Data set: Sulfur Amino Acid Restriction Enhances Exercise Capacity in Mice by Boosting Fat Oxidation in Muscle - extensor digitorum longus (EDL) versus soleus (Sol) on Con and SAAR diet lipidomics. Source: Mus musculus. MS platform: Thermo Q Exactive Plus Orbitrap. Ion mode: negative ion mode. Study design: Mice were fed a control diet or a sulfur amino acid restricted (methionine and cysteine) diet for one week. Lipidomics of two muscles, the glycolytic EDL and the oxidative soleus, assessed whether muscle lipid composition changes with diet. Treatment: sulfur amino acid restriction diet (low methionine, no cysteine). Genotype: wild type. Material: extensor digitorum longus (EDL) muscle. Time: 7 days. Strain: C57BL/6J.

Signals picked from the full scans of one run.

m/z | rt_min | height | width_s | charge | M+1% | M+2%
968.702 | 16.46 | 1.9e6 | 13 | 1 | 65 | 22
886.699 | 16.48 | 1.8e7 | 11 | 1 | 55 | 18
862.655 | 16.48 | 8.0e6 | 11 | 1 | 52 | 40
826.676 | 16.48 | 4.7e6 | 13 | 1 | 55 | 16
683.526 | 16.48 | 3.1e6 | 11 | 1 | 49 | -
889.672 | 16.48 | 3.0e6 | 11 | 1 | 58 | 17
707.596 | 16.48 | 1.6e6 | 10 | 1 | 48 | 12
704.621 | 16.51 | 8.7e6 | 10 | 1 | 48 | 13
409.405 | 16.53 | 4.6e6 | 17 | 1 | 27 | 5
766.377 | 16.58 | 8.1e6 | 11 | 1 | 38 | 9
727.553 | 16.58 | 7.8e6 | 8 | 1 | 50 | -
679.553 | 16.58 | 6.9e6 | 13 | 1 | 41 | 9
769.351 | 16.58 | 1.4e6 | 13 | 1 | 37 | 11
651.605 | 16.60 | 1.0e7 | 13 | 1 | 43 | 10
666.604 | 16.60 | 1.8e6 | 11 | 1 | 44 | 11
703.553 | 16.65 | 1.4e7 | 11 | 1 | 51 | 12
717.713 | 16.65 | 1.5e6 | 11 | 1 | 55 | 17
870.704 | 16.67 | 1.0e7 | 11 | 1 | 56 | 18
846.660 | 16.67 | 4.8e6 | 11 | 1 | 54 | 42
873.678 | 16.67 | 1.5e6 | 10 | 1 | 56 | 15
566.552 | 16.69 | 1.9e6 | 10 | 1 | 42 | 8
692.621 | 16.74 | 2.6e6 | 15 | 1 | 45 | 10
729.568 | 16.74 | 1.9e6 | 11 | 1 | 48 | 12
683.195 | 16.79 | 5.1e6 | 11 | 1 | 40 | 65
535.546 | 16.83 | 1.9e6 | 34 | 1 | 41 | 9
755.668 | 16.88 | 2.3e6 | 13 | 1 | 57 | 14
680.621 | 16.90 | 3.5e7 | 10 | 1 | 47 | 11
656.576 | 16.90 | 2.6e6 | 10 | 1 | 47 | 37
620.599 | 16.90 | 2.1e6 | 10 | 1 | 41 | 10
423.421 | 16.92 | 5.3e6 | 10 | 1 | 33 | 5
683.595 | 16.92 | 4.8e6 | 11 | 1 | 45 | 17
682.592 | 16.95 | 4.8e6 | 10 | - | - | -
655.552 | 16.95 | 4.7e6 | 11 | 1 | 37 | 8
706.636 | 16.97 | 5.6e7 | 10 | 1 | 48 | 13
709.610 | 16.97 | 4.8e6 | 10 | 1 | 46 | 12
646.614 | 16.97 | 3.2e6 | 10 | 1 | 49 | 12
681.569 | 17.06 | 2.5e6 | 11 | 1 | 32 | -
694.636 | 17.23 | 2.1e7 | 11 | 1 | 48 | 12
745.454 | 17.23 | 2.6e6 | 8 | 1 | 61 | 27
697.611 | 17.23 | 1.9e6 | 8 | 1 | 42 | -
670.592 | 17.23 | 1.6e6 | 11 | 1 | 46 | 33
797.382 | 17.23 | 1.4e6 | 11 | 1 | 38 | 12
759.759 | 17.23 | 1.3e6 | 10 | 1 | 64 | 17
634.614 | 17.23 | 1.3e6 | 8 | 1 | 42 | 8
794.408 | 17.25 | 1.1e7 | 13 | 1 | 38 | 10
437.436 | 17.27 | 4.4e6 | 13 | 1 | 30 | 5
930.717 | 17.27 | 2.0e6 | 13 | 1 | 58 | 21
943.725 | 17.27 | 1.5e6 | 14 | 1 | 65 | -
594.583 | 17.30 | 1.5e6 | 10 | 1 | 40 | 8
623.610 | 17.41 | 1.7e6 | 10 | 1 | 44 | -
969.740 | 17.44 | 1.3e6 | 14 | 1 | 72 | -
919.724 | 17.48 | 2.0e6 | 13 | 1 | 60 | -
708.652 | 17.51 | 3.7e7 | 10 | 1 | 50 | 12
711.626 | 17.51 | 3.3e6 | 10 | 1 | 46 | 12
684.608 | 17.51 | 2.9e6 | 10 | 1 | 45 | 32
648.629 | 17.51 | 2.1e6 | 10 | 1 | 47 | 12
745.638 | 17.55 | 2.8e6 | 162 | 1 | 21 | -
759.626 | 17.58 | 4.2e7 | 161 | 1 | 52 | -
683.583 | 17.58 | 2.6e6 | 10 | 1 | 35 | -
743.632 | 17.62 | 2.2e7 | 166 | 1 | 50 | -
739.658 | 17.62 | 6.7e6 | 166 | 1 | 47 | 12
945.740 | 17.62 | 3.9e6 | 14 | 1 | 62 | -
451.452 | 17.62 | 3.0e6 | 11 | 1 | 33 | 5
724.666 | 17.62 | 1.5e6 | 158 | - | - | -
971.756 | 17.76 | 3.5e6 | 13 | 1 | 65 | -
722.668 | 17.79 | 3.1e6 | 10 | - | - | -
822.440 | 17.81 | 1.3e7 | 11 | 1 | 43 | 12
723.663 | 17.81 | 3.5e6 | 159 | - | - | -
825.412 | 17.81 | 1.3e6 | 11 | 1 | 40 | 12
921.740 | 17.86 | 1.4e6 | 13 | 1 | 61 | -
795.629 | 17.88 | 2.0e6 | 10 | 1 | 60 | 18
465.468 | 17.90 | 2.8e6 | 17 | 1 | 34 | 6
947.756 | 17.97 | 4.2e6 | 13 | 1 | 61 | 20
973.771 | 18.04 | 4.3e6 | 13 | 1 | 67 | 23
736.683 | 18.04 | 1.5e6 | 10 | 1 | 47 | -
479.483 | 18.21 | 1.8e6 | 11 | 1 | 34 | 8
839.619 | 18.28 | 1.3e6 | 166 | 1 | 58 | -
853.444 | 18.32 | 1.8e6 | 10 | 1 | 42 | 12
850.471 | 18.34 | 9.4e6 | 13 | 1 | 45 | 12
493.499 | 18.46 | 2.2e6 | 17 | 1 | 37 | 6
665.501 | 18.55 | 1.4e6 | 10 | 1 | 47 | 15
794.621 | 18.60 | 6.2e6 | 10 | 1 | 52 | 15
793.614 | 18.60 | 3.6e6 | 7 | - | - | -
639.465 | 18.60 | 2.4e6 | 15 | 1 | 44 | 11
507.514 | 18.74 | 1.3e6 | 14 | 1 | 40 | 7
878.502 | 18.79 | 6.5e6 | 13 | 1 | 47 | 13
653.480 | 18.88 | 2.2e6 | 18 | 1 | 53 | 12
762.601 | 18.93 | 2.2e7 | 49 | 1 | 51 | 13
742.632 | 18.93 | 4.7e6 | 53 | - | - | -
746.606 | 18.93 | 3.7e6 | 58 | 1 | 51 | 14
859.588 | 18.95 | 1.9e6 | 88 | - | - | -
521.530 | 18.97 | 1.7e6 | 17 | 1 | 40 | 9
667.496 | 19.14 | 1.7e6 | 17 | 1 | 49 | 11
906.534 | 19.23 | 3.7e6 | 11 | 1 | 47 | 17
861.676 | 19.27 | 1.9e6 | 10 | 1 | 73 | 37
887.691 | 19.39 | 2.5e6 | 10 | 1 | 67 | 42
549.561 | 19.39 | 1.3e6 | 28 | 1 | 39 | 10
913.706 | 19.48 | 2.8e6 | 10 | 1 | 69 | 47
863.691 | 19.58 | 1.3e6 | 8 | 1 | 58 | 42
889.706 | 19.67 | 2.7e6 | 10 | 1 | 61 | 41
915.722 | 19.79 | 3.2e6 | 11 | 1 | 68 | 47
891.722 | 19.97 | 2.0e6 | 10 | 1 | 62 | 44
917.737 | 20.11 | 3.1e6 | 13 | 1 | 69 | 48
893.737 | 20.30 | 1.6e6 | 11 | 1 | 62 | 47
919.753 | 20.44 | 2.4e6 | 13 | 1 | 67 | 48
